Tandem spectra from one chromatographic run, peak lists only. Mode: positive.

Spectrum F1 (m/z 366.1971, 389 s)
strong (>30%): 279.0935
medium (5-30%): 88.1166 201.0542 331.9528

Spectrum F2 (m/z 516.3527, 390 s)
strong (>30%): 516.3500
medium (5-30%): 165.0917 233.1910 359.1973
weak (<5%): 277.2110 359.2055 471.3320

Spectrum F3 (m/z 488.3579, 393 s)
strong (>30%): 471.3294 488.3600
medium (5-30%): 277.2116 359.2124
weak (<5%): 57.0729 89.0632 121.0665 177.1110 471.3638

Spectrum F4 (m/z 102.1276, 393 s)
strong (>30%): 102.1301
medium (5-30%): 60.0476 60.0847
weak (<5%): 58.0681 61.0700

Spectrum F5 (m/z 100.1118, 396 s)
strong (>30%): 55.0572 83.0875 100.1145
weak (<5%): 58.0658

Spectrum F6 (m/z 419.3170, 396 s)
strong (>30%): 88.1146 149.0233 293.1771

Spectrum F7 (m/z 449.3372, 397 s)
strong (>30%): 449.3363
medium (5-30%): 59.0634
weak (<5%): 389.0114 389.0866

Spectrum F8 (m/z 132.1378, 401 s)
strong (>30%): 86.0982 132.1390
medium (5-30%): 58.0658 71.9533 72.0844 114.1254 115.1375
weak (<5%): 58.0726 90.0923 115.0913

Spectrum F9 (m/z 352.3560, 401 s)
strong (>30%): 352.3552
medium (5-30%): 88.1126 149.0224 167.1059 279.0816
weak (<5%): 279.1004

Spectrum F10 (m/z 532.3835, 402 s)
strong (>30%): 515.3527 532.3866
medium (5-30%): 277.2114

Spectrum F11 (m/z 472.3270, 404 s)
strong (>30%): 472.3286
medium (5-30%): 315.1835 427.3124
weak (<5%): 89.0630 121.0669 165.0968

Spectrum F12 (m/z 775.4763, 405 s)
strong (>30%): 715.4542
medium (5-30%): 445.1916 445.2056 775.4870

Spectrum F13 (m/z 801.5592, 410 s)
strong (>30%): 801.5495
medium (5-30%): 530.1868 531.1888 738.4404
weak (<5%): 219.1747

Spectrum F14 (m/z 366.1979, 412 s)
strong (>30%): 88.1158 279.0898 366.1924
medium (5-30%): 59.0676 100.1112 201.0504

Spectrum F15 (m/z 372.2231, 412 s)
strong (>30%): 133.0824 327.1965 355.1123 355.1981 372.2228
medium (5-30%): 73.0311 89.0568 327.2134 355.0920

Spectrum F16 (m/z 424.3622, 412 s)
strong (>30%): 239.1452 424.3580
medium (5-30%): 88.1102 259.9850 262.9737

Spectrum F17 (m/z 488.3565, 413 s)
strong (>30%): 488.3575
medium (5-30%): 277.2124 359.2152 471.3269 471.3413
weak (<5%): 89.0571 121.0654

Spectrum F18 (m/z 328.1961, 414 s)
strong (>30%): 98.9853 328.1986
medium (5-30%): 73.0329 89.0675 174.9936 215.0173 283.1826 311.1686
weak (<5%): 234.0420

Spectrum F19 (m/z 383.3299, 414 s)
strong (>30%): 383.3315
medium (5-30%): 256.9972 271.1660 322.9893 339.0024 339.0219
weak (<5%): 278.9868 322.9182

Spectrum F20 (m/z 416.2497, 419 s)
strong (>30%): 88.1130
medium (5-30%): 371.2313
weak (<5%): 399.2210

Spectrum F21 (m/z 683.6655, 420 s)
strong (>30%): 132.1387 579.5402
medium (5-30%): 413.2838 585.5442
weak (<5%): 88.1135 95.0852 253.2468 579.5751 683.6578

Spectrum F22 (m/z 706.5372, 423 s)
strong (>30%): 565.5139 706.5370

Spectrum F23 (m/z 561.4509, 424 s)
strong (>30%): 561.4592
medium (5-30%): 207.1100 291.1661
weak (<5%): 225.1077

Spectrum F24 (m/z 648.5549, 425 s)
strong (>30%): 648.5601
medium (5-30%): 88.1105

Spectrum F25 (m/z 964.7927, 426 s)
strong (>30%): 574.5154 964.7920
medium (5-30%): 413.2665

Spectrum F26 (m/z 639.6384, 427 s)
strong (>30%): 88.1134 639.6392
medium (5-30%): 534.5259 552.5298
weak (<5%): 264.2695 504.5095 516.5150

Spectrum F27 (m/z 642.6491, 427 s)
strong (>30%): 642.6512
medium (5-30%): 88.1135 89.1174 91.0535 535.5245 574.5096

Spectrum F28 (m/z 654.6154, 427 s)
strong (>30%): 102.1285 264.2687 265.2720 535.5298 536.5323 537.5286
medium (5-30%): 266.2778 338.2281 534.5182 534.5278 552.5535 553.5354 553.5541 555.5393

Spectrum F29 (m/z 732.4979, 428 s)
strong (>30%): 416.2466 672.4868
medium (5-30%): 237.0829 732.4912
weak (<5%): 238.0798

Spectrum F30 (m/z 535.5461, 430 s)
strong (>30%): 264.2690 265.2726
medium (5-30%): 252.2689 253.2725 282.2805 283.2829 505.5156 517.5154

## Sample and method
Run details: run type: standard; method: QTOF positive mode; material: lipid standards
Study: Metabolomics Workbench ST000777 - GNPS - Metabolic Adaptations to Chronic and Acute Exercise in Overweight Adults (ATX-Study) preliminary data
